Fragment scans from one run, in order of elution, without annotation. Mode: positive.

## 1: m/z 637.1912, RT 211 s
- dominant: 147.0438
- intermediate: 167.0328 189.0542 209.0440 287.0876 309.0763 337.0699
- minor: 65.0525 89.9855 114.0913 115.0752 179.0327 303.9283 414.1659 526.5017

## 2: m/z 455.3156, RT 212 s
- dominant: 95.0857 107.0857 109.1013 119.0854 121.1011 133.1008 135.0805 135.1165 137.0961 159.1167 161.1322
- intermediate: 105.0703 111.0803 123.0803 123.1165 131.0856 145.1005 147.1170 149.1319 165.0910 173.1318 175.1477 179.1413 185.1327 187.1472 189.1635 199.1482 201.1265

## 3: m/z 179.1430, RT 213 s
- dominant: 81.0703 95.0858 119.0856 133.1011 134.9559 155.9744 161.1322 174.9847 179.1428
- intermediate: 61.0112 67.0547 91.0545 93.0703 96.9379 105.0702 107.0857 121.1011 133.0646 135.1165 140.9508 150.9507 157.0109 161.0596 161.0959
- minor: 85.0650 99.0805 102.9483 152.9665

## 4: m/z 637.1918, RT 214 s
- dominant: 147.0438
- intermediate: 209.0438 309.0752 337.0700
- minor: 119.0491 148.0474 167.0338 179.0336 189.0538 233.0443 275.0551 281.0801 287.0920 338.0740 355.0813

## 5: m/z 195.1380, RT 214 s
- dominant: 67.0548 81.0703 91.0545 93.0702 95.0859 107.0856 133.1010 135.1167
- intermediate: 55.0548 55.9351 61.0112 69.0704 79.0546 81.0339 83.0497 83.0860 90.9479 97.0650 117.0700 118.9248 121.1012 131.0855 136.9351 149.1324 151.9587 159.1164 177.1272 195.1378

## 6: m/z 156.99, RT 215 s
- dominant: 106.9921 115.9641 125.0025
- intermediate: 74.9380 78.9975 92.9484 97.0079 133.9745
- minor: 53.9397 72.9376 73.9381 110.0714 113.9637 114.9667 126.9554 133.9498 144.9658 151.9606

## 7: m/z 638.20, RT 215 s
- dominant: 147.0438
- intermediate: 148.0471 209.0437 309.0747
- minor: 167.0338 189.0540 210.0481 233.0428 275.0537 287.0888 310.0789 337.0703 355.0799

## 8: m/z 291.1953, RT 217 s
- dominant: 55.0549 67.0547 79.0547 81.0703 83.0859 93.0702 95.0858 97.1015 105.0700 107.0857 119.0854 123.0803 125.0961 131.0855 137.0954 145.1006 147.0803 161.0959 273.1841 291.1948
- intermediate: 69.0703 95.0493 109.1013 117.0699 121.0646 121.1011 135.0802 165.0908

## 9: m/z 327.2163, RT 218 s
- dominant: 83.0859 97.1014 123.0804 125.0961 189.1120
- intermediate: 55.0549 67.0547 79.0546 81.0702 93.0703 95.0494 95.0859 107.0857 109.1012 119.0857 121.1011 123.1169 135.0802 137.0592 165.0906 273.1836
- minor: 65.0729 89.0600 105.0699 133.0645 133.1008 163.0749 171.1012

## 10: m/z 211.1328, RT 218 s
- dominant: 81.0340 81.0703 83.0496 83.0859 95.0495
- intermediate: 55.0549 67.0548 69.0705 79.0547 91.0547 93.0702 95.0860 97.1014 105.0702 107.0858 119.0856 121.1009 129.0699 131.0854 133.1012 147.1168 157.1010 175.1115 193.1220
- minor: 55.0184 69.0340 111.0804 149.0961

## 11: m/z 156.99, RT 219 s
- dominant: 106.9921 115.9641 125.0025
- intermediate: 74.9380 78.9975 92.9484 97.0079 133.9745
- minor: 53.9397 72.9376 110.0714 113.9636 114.9659 126.9554 133.9500 144.9656

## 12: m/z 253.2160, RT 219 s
- dominant: 55.0549 67.0548 69.0704 81.0703 83.0860 93.0703 95.0859 97.1015 109.1013 121.1012 135.1168 147.1170
- intermediate: 57.0705 79.0547 97.0650 99.0806 107.0857 111.0804 119.0855 123.1169 133.1014 161.1324 175.1485 217.1951
- minor: 71.0496 97.0079 137.0957 149.1325

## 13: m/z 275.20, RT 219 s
- dominant: 79.0547 81.0702 91.0544 93.0700 105.0701 107.0855 119.0856 121.1012 131.0853 133.1009 145.1010 147.1171 275.2001
- intermediate: 55.0548 67.0547 83.0858 95.0858 107.0493 135.0805 135.1169 149.0960 159.1166 161.1320 173.1325
- minor: 69.0704 161.0968 226.8937 257.1888

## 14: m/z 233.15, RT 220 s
- dominant: 233.1519
- intermediate: 187.1479 215.1427
- minor: 73.0238 75.9513 79.0546 81.0702 93.0700 100.9958 107.0492 109.1014 119.0856 121.1016 131.0854 135.0811 145.1014 147.1168 174.1279 197.1326

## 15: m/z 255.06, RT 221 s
- dominant: 113.9639 131.9743
- intermediate: 55.9351 72.9377 90.9481 97.0080
- minor: 55.0548 57.0705 69.0705 71.0861 71.9298 72.0815 78.9975 81.0702 83.0861 95.0859 99.1171 106.9921 125.0027 165.9714 249.0917

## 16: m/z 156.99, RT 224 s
- dominant: 74.9380 106.9921 115.9641 125.0025
- intermediate: 97.0079 133.9745
- minor: 53.9398 72.9376 78.9975 92.9483 110.0715 113.9637 114.9657 126.9553 133.9501 144.9659

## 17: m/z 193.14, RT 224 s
- dominant: 119.0492
- intermediate: 120.0525 193.1416
- minor: 72.0449 100.0760

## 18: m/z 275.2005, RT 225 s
- dominant: 275.2002
- intermediate: 105.0703 119.0858 133.1012 145.1005 147.1169
- minor: 55.0548 67.0548 69.0703 79.0546 81.0704 83.0496 83.0860 91.0545 93.0702 95.0858 97.0650 107.0858 109.1014 121.1012 131.0855 135.0802 135.1167 149.0959 159.1169 163.1113 177.1274 257.1907

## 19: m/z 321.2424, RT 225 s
- dominant: 151.1117
- intermediate: 107.0858 121.1012 135.1169 137.0961 147.1169
- minor: 81.0703 93.0701 95.0859 105.0699 109.1013 119.0855 123.1170 133.1010 145.1010 152.1149 161.1318 165.1272 215.1789 227.1788 255.2106 267.2107 273.2209 285.2217 303.2315 321.2415

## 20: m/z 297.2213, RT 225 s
- dominant: 107.0857 145.1010 159.1166 171.1167 209.1322 223.1477 265.1951
- intermediate: 79.0547 93.0703 95.0858 109.1014 119.0855 157.1010 169.1011 173.1329 183.1167 195.1163 225.1635 237.1642
- minor: 67.0549 81.0705 121.1015 146.1040 185.1332 197.1324 208.1247 210.1370 266.1992

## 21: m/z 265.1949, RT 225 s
- dominant: 145.1011 171.1166 195.1168 209.1323 223.1479 265.1950
- intermediate: 95.0857 107.0858 109.1015 119.0857 133.1014 157.1011 159.1168 169.1009 183.1170 197.1325 208.1246 210.1382 236.1554 237.1638
- minor: 67.0549 81.0703 93.0702 121.1012 194.1088 221.1324 224.1522 250.1705

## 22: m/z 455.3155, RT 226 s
- dominant: 95.0859 107.0859 121.1013 133.1011 135.0801 137.0960 149.0963 173.1322
- intermediate: 81.0703 105.0703 109.1014 119.0857 135.1170 145.1012 147.1168 151.1113 157.1010 159.1167 161.1322 171.1164 185.1328 187.1483 189.1277 199.1477 201.1275 211.1477 437.3038 455.3164

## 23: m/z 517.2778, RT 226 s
- dominant: 517.2769
- intermediate: 203.0527
- minor: 52.9190 88.9086 134.8838 352.7516 371.8554 384.4512

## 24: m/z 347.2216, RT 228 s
- dominant: 133.0647 173.0959 175.1113 183.1166 235.1478 237.1632 261.1633 347.2211
- intermediate: 93.0701 107.0857 119.0856 121.1012 133.1010 145.1011 149.0960 157.1008 159.0802 171.1165 185.0959 195.1166 209.1321 211.1482 220.1244 221.1315 237.1273 246.1400 264.1501 279.1740

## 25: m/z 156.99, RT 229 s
- dominant: 106.9922 115.9642 125.0025
- intermediate: 74.9380 92.9485 97.0079 133.9745
- minor: 53.9398 72.9377 78.9975 110.0715 113.9637 114.9660 116.9727 126.9555 133.9501 144.9659

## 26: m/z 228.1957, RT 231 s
- dominant: 67.0549 81.0703 83.0859 95.0858 109.1014
- intermediate: 55.0549 69.0705 97.1016 119.0855 133.1011 175.1476 212.0652
- minor: 57.0706 79.0544 88.0759 93.0702 97.0650 105.0703 107.0859 111.0806 121.1019 123.1170 125.0959 137.0957 147.1167 149.1325 151.1477 210.1854

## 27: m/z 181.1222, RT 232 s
- dominant: 107.0857 111.0442 135.1167 163.1115 181.1221
- intermediate: 55.0548 93.0702 95.0858 116.9720 121.1012 125.0597 135.0804 145.1011
- minor: 57.0705 67.0547 69.0703 79.0546 81.0704 83.0496 85.0651 97.0650 109.0648 111.0806 121.0650 139.0753 153.1273 157.0108 174.9848

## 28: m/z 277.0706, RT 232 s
- dominant: 216.0414 262.0468 277.0702
- intermediate: 219.0289 244.0365 247.0230 263.0488
- minor: 67.0547 79.0545 81.0703 83.0859 93.0702 95.0858 107.0856 109.1011 111.0805 119.0858 121.1011 133.1011 135.1167 147.1164 188.0466 201.0180 217.0462 229.0130 233.0441 248.0277

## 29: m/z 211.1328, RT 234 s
- dominant: 81.0339 81.0704 83.0496 83.0859 95.0495
- intermediate: 55.0549 63.9916 67.0548 69.0705 79.0546 91.0546 93.0702 95.0858 97.1014 105.0700 107.0858 111.0807 119.0856 121.1013 129.0699 131.0855 133.1011 147.1167 157.1010 175.1116 193.1219
- minor: 109.1013 149.0964

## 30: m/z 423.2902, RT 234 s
- dominant: 95.0858 107.0858 109.1013 119.0855 121.1011 133.1010 137.0960 145.1010 147.1168 149.0963 157.1010 159.1166 161.1323 173.1324 175.1113 187.1480 189.1270 423.2852
- intermediate: 93.0700 105.0701 171.1164 175.1479 185.1322 199.1474 201.1277 213.1629 215.1426 405.2773

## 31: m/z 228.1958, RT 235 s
- dominant: 67.0548 81.0703 83.0859 95.0858 109.1014
- intermediate: 55.0549 69.0704 93.0703 97.1014 119.0856 133.1010 175.1480
- minor: 85.0652 91.0545 96.0892 97.0651 107.0858 111.0804 121.1015 123.1168 135.1169 137.0959 147.1162 149.1321 151.1482 193.1586 210.1862 212.0648

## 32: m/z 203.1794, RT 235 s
- dominant: 95.0859 105.0700 107.0857 109.1014 119.0856 133.1011 147.1166 203.1792
- intermediate: 81.0703 84.9600 93.0701 121.1011 123.1170 161.1325 175.1480
- minor: 55.0548 67.0547 69.0703 91.0543 96.0890 102.9706 110.1046 116.9515 120.0887 135.1169 148.1196 161.0962 180.9835

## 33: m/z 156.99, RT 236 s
- dominant: 106.9921 115.9641 125.0025
- intermediate: 74.9380 92.9484 97.0079 102.0916 133.9745
- minor: 53.9398 57.0705 63.9077 72.9377 78.9975 110.0713 113.9639 114.9656 126.9553 133.9502 144.9657

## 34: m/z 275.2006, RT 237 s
- dominant: 81.0703 91.0546 105.0701 119.0858 133.1013 145.1015 147.1165 275.2004
- intermediate: 55.0548 67.0546 69.0704 83.0860 93.0702 95.0859 107.0857 109.1011 121.1011 131.0856 159.1164 226.8934
- minor: 79.0545 97.0652 97.1015 161.1319 173.1321 208.8827 211.9185 257.1903

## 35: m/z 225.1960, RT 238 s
- dominant: 100.1123 225.1959
- intermediate: 83.0859 143.1177
- minor: 55.0549 61.0403 101.1156 178.9571 192.9112 220.9057

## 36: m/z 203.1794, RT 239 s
- dominant: 95.0858 107.0857 109.1014 147.1166 203.1792
- intermediate: 81.0704 84.9601 93.0701 105.0701 119.0856 121.1012 133.1010 161.1326 175.1475
- minor: 67.0547 69.0703 108.0894 116.9515 123.1170 143.0854 145.1005 148.1201 161.0963 162.9734 171.0798 179.9548 180.9842

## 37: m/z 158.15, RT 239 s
- dominant: 55.9351 97.0079 106.9921 125.0025 128.9507 135.9452
- intermediate: 72.9376 78.9975 88.9688 90.9480 102.0916 107.9506 117.9596 146.9612 153.9558 158.1538
- minor: 57.0705 70.9583 73.9454 76.9334 89.9402 94.9439 105.9350 114.9716 115.9643 117.9350 125.9609 135.9699

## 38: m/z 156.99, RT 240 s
- dominant: 106.9921 115.9641 125.0025
- intermediate: 74.9380 97.0078 133.9745
- minor: 53.9397 64.0706 72.9376 78.9975 92.9483 102.0916 110.0714 113.9638 114.9658 126.9553 133.9501

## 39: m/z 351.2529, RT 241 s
- dominant: 67.0548 79.0546 81.0703 91.0547 93.0701 95.0859 105.0703 107.0857 119.0856 121.1011 133.1009 135.1169 145.1010 147.1167 149.1323 159.1166 161.1324 175.1481 259.2052
- intermediate: 69.0703 117.0699 131.0856 157.1014 171.1168 173.1322 185.1321 213.1642 241.1947

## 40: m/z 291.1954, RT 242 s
- dominant: 55.0549 67.0548 79.0547 81.0703 93.0702 95.0858 97.1015 105.0701 107.0857 109.0649 117.0701 119.0855 121.0648 131.0855 135.0802 145.1010 147.0802 161.0961 273.1843
- intermediate: 57.0341 83.0858 91.0546 121.1012 125.0960 149.0961 163.1112 249.1484 291.1946

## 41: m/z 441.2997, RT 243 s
- dominant: 81.0702 93.0704 95.0859 107.0856 109.1012 119.0856 121.1011 133.1012 135.1166 145.1012 147.1169 149.1325 159.1166 161.1324 171.1168 173.1325 175.1481 185.1321 187.1480 201.1637
- intermediate: 137.0963 151.1120 157.1012 189.1642 199.1481 213.1631 377.2819 405.2222

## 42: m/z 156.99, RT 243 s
- dominant: 106.9921 115.9641 125.0025
- intermediate: 74.9380 92.9484 97.0079 133.9745
- minor: 53.9398 63.9093 72.9376 78.9975 102.0914 110.0714 113.9637 114.9654 126.9552 133.9502

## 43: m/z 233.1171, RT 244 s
- dominant: 141.0697 143.0853 169.0646 171.0802 174.0676 175.0751 186.0674 188.0828 189.0906 201.0907 203.1065
- intermediate: 128.0619 129.0694 137.0594 145.1012 151.0750 155.0854 157.0645 163.0751 170.0722 172.0858 173.0962 187.0743 202.0951 204.1101 233.1176
- minor: 175.1118 176.0797

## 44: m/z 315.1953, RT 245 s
- dominant: 133.1011 179.1065 315.1949
- intermediate: 65.9810 83.0497 95.0859 97.0651 107.0858 161.0957 175.1117 257.1531 269.1898
- minor: 81.0704 93.0703 105.0700 109.1016 119.0854 134.1051 145.1012 147.0804 147.1172 149.0961 159.1161 171.1170 173.0961 197.1340 251.1780 297.1844

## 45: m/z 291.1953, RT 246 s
- dominant: 55.0549 57.0342 67.0548 79.0547 81.0703 91.0546 93.0702 95.0858 105.0700 107.0858 109.0649 117.0700 119.0857 131.0854 135.0803 145.1010 147.0802 273.1847
- intermediate: 83.0861 85.0652 97.1014 109.1013 133.1010 143.0855 149.0961 157.1012 161.0960 217.1580

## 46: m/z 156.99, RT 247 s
- dominant: 106.9922 115.9642 125.0025
- intermediate: 74.9380 92.9484 97.0079 133.9746
- minor: 53.9398 72.9377 78.9975 102.0916 110.0713 113.9637 114.9659 116.9728 126.9554 133.9504

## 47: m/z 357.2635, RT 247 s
- dominant: 95.0859
- intermediate: 69.0704 81.0702 93.0702 105.0702 107.0856 109.1014 119.0857 121.1012 133.1011 135.1167 145.1009 147.1168 149.1323 159.1169 161.1322 173.1331 175.1484 201.1638 245.2261 257.2253
- minor: 57.0705 67.0547 83.0860 123.1171 163.1485 217.1949 275.2374

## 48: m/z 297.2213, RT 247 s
- dominant: 95.0859 107.0858 145.1010 159.1168 171.1165 209.1322 223.1478 265.1945
- intermediate: 79.0546 81.0704 93.0704 109.1013 119.0857 121.1013 133.1011 157.1011 169.1011 173.1326 183.1169 185.1328 195.1165 197.1321 210.1392 225.1638 237.1639
- minor: 67.0547 69.0704 71.0496

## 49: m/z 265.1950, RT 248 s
- dominant: 145.1011 183.1169 195.1167 209.1323 223.1481 265.1949
- intermediate: 93.0703 95.0860 107.0857 109.1012 119.0857 133.1011 157.1014 159.1169 169.1011 171.1166 194.1091 197.1327 208.1246 210.1378 224.1525 237.1632 250.1711
- minor: 67.0548 81.0704 105.0702 131.0857 221.1319

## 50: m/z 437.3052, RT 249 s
- dominant: 81.0703 85.0652 93.0702 95.0859 105.0702 107.0859 109.1014 119.0857 121.1014 131.0857 133.1011 135.0804 135.1168 137.0961 145.1010 147.1167 149.0959 157.1012 159.1166 161.1324 171.1169 173.1322 175.1116 175.1484 185.1320 187.1120 187.1483 201.1640

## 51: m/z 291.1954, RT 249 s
- dominant: 55.0549 67.0548 79.0548 81.0703 91.0545 93.0704 97.1015 107.0857 117.0700 119.0857 131.0855 145.1010 147.0802
- intermediate: 69.0704 83.0860 95.0495 95.0857 105.0701 121.0649 121.1013 125.0962 133.1010 135.0809 143.0858 157.1011 161.0960 163.1119 273.1844

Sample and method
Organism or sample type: Euphorbiaceae
Instrument: Q-Exactive Plus
Preparation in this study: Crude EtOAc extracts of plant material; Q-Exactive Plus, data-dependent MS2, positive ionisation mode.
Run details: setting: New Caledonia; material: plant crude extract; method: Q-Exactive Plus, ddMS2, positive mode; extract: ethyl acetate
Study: New Caledonian Euphorbiaceae part1
Tags: euphorbiaceae, new-caledonia
Accession: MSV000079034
